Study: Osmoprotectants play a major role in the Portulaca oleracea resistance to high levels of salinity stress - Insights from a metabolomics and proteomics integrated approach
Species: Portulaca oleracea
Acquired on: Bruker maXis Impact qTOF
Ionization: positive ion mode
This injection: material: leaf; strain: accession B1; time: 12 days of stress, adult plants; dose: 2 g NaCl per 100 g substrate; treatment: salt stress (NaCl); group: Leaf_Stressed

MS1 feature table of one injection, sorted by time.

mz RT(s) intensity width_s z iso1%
571.470 123 2.2e3 4 1 38
991.503 123 1.7e3 6 - -
1111.510 123 1.2e3 6 - -
758.883 123 1.0e3 15 - -
1043.523 123 1.9e3 7 1 72
1029.560 123 1.4e3 7 - -
937.586 123 1.0e3 6 - -
1022.541 123 1.0e3 5 - -
1127.476 123 9.9e2 7 - -
765.465 123 9.8e2 5 - -
492.837 123 9.3e2 3 - -
438.378 124 1.1e3 46 - -
1039.504 124 1.0e3 3 - -
327.079 124 9.0e2 5 - -
409.382 124 8.8e2 3 - -
1102.501 124 8.3e2 4 - -
463.378 124 2.2e3 7 - -
990.498 124 2.1e3 5 - -
959.900 124 1.6e3 3 - -
960.288 124 1.4e3 4 - -
1058.486 124 1.4e3 6 1 107
955.393 124 1.1e3 3 - -
959.368 124 1.1e3 4 - -
828.537 124 1.0e3 5 - -
955.081 124 1.0e3 3 - -
792.570 124 8.4e2 3 - -
1079.518 125 1.8e3 8 1 85
372.319 125 1.7e3 9 - -
1021.538 125 1.6e3 7 - -
960.352 125 1.6e3 4 1 78
299.258 125 1.1e3 9 - -
1112.515 125 1.0e3 4 - -
955.340 125 1.0e3 2 - -
341.304 125 9.7e2 10 - -
957.062 125 9.4e2 5 - -
1045.529 125 9.2e2 4 - -
720.188 125 8.2e2 4 - -
1031.032 125 8.1e2 3 - -
549.407 125 1.5e3 30 - -
1163.529 125 1.1e3 6 - -
473.829 125 1.1e3 114 - -
852.548 125 1.0e3 4 - -
324.152 125 9.3e2 9 - -
758.550 125 8.8e2 7 - -
307.262 126 1.6e3 7 - -
461.363 126 1.6e3 10 - -
489.805 126 1.5e3 9 - -
435.350 126 1.1e3 7 - -
433.331 126 1.0e3 12 - -
387.346 127 9.1e2 3 - -
926.162 127 8.9e2 3 - -
855.497 127 1.4e3 6 1 82
818.555 127 1.2e3 6 - -
772.548 128 1.3e3 10 1 49
587.358 128 9.7e2 18 - -
877.480 128 8.6e2 3 - -
798.564 129 1.3e3 13 - -
549.414 129 1.2e3 4 - -
310.913 130 1.2e3 18 - -
767.483 130 2.1e3 6 - -
304.895 130 1.4e3 21 - -
470.332 130 1.0e3 14 - -
485.341 130 8.4e2 6 - -
1210.810 131 1.3e3 5 1 94
431.242 131 9.7e2 5 - -
742.537 131 1.8e3 5 1 42
717.445 131 1.5e3 6 1 60
789.465 131 1.1e3 6 - -
597.486 131 1.0e3 5 - -
294.938 132 2.2e3 19 - -
799.565 132 9.0e2 10 - -
312.326 132 1.9e3 6 - -
695.463 132 1.4e3 7 - -
907.723 132 8.4e2 5 - -
295.264 132 8.2e2 3 - -
317.247 133 1.0e3 4 - -
839.101 133 1.0e3 8 - -
930.613 133 1.0e3 4 - -
586.358 133 2.3e3 11 - -
485.302 133 1.7e3 13 - -
768.486 133 1.2e3 5 - -
336.217 133 9.0e2 4 - -
304.306 133 8.6e2 4 - -
780.557 133 8.1e2 3 - -
329.243 134 1.2e3 6 - -
906.715 134 1.1e3 6 - -
935.569 134 1.0e3 4 - -
819.590 134 9.4e2 5 - -
379.299 134 8.1e2 2 - -
303.304 135 2.1e3 6 - -
697.657 135 1.9e3 5 1 61
284.957 135 1.4e3 19 - -
778.231 135 8.8e2 20 - -
372.885 135 8.5e2 8 - -
362.925 136 1.5e3 14 - -
435.360 136 9.1e2 3 - -
297.242 136 9.0e2 3 - -
424.896 136 8.7e2 18 - -
424.363 136 8.2e2 13 - -
329.005 136 1.4e3 25 - -
